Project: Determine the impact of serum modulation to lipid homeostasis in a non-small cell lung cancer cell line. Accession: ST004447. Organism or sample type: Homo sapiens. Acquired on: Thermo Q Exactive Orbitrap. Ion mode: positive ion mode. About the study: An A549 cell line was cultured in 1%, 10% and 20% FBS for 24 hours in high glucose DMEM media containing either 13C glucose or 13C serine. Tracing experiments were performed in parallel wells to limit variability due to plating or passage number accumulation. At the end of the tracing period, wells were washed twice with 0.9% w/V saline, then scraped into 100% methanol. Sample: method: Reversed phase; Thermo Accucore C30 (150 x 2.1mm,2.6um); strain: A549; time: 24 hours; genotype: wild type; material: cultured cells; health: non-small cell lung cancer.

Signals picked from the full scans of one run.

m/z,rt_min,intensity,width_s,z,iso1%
563.576,18.19,2.3e5,8,-,-
783.599,18.19,2.1e5,4,-,-
910.620,18.19,1.2e5,3,-,-
731.540,18.20,8.7e5,3,-,-
580.602,18.20,4.2e5,7,-,-
835.591,18.20,4.1e5,4,-,-
610.613,18.20,3.6e5,6,1,58
297.082,18.20,3.4e5,42,-,-
592.529,18.20,2.2e5,5,-,-
596.327,18.20,1.7e5,11,-,-
629.531,18.20,1.6e5,5,-,-
563.503,18.20,1.4e5,3,-,-
711.624,18.20,1.1e5,5,-,-
630.545,18.20,1.1e5,5,-,-
678.525,18.21,3.5e5,8,-,-
848.613,18.21,3.5e5,15,-,-
852.628,18.21,1.8e5,16,-,-
683.541,18.21,1.7e5,6,-,-
250.086,18.21,1.5e5,9,-,-
372.318,18.21,1.2e5,5,-,-
285.184,18.21,1.2e5,10,-,-
696.493,18.22,2.6e5,5,-,-
679.529,18.22,2.6e5,6,-,-
589.518,18.22,2.2e5,5,-,-
896.256,18.22,1.7e5,4,-,-
533.493,18.22,1.2e5,5,-,-
1157.011,18.23,3.3e5,5,1,76
581.606,18.23,1.8e5,6,-,-
677.522,18.24,7.9e5,7,-,-
886.631,18.24,2.8e5,16,1,54
685.549,18.24,2.0e5,7,-,-
240.109,18.24,1.7e5,13,-,-
454.337,18.24,1.6e5,15,-,-
338.180,18.24,1.6e5,13,-,-
891.301,18.25,1.0e6,6,1,37
874.274,18.25,3.5e5,5,1,41
771.501,18.25,2.2e5,7,-,-
849.290,18.25,2.0e5,5,-,-
709.615,18.25,1.9e5,10,-,-
338.217,18.25,1.5e5,11,-,-
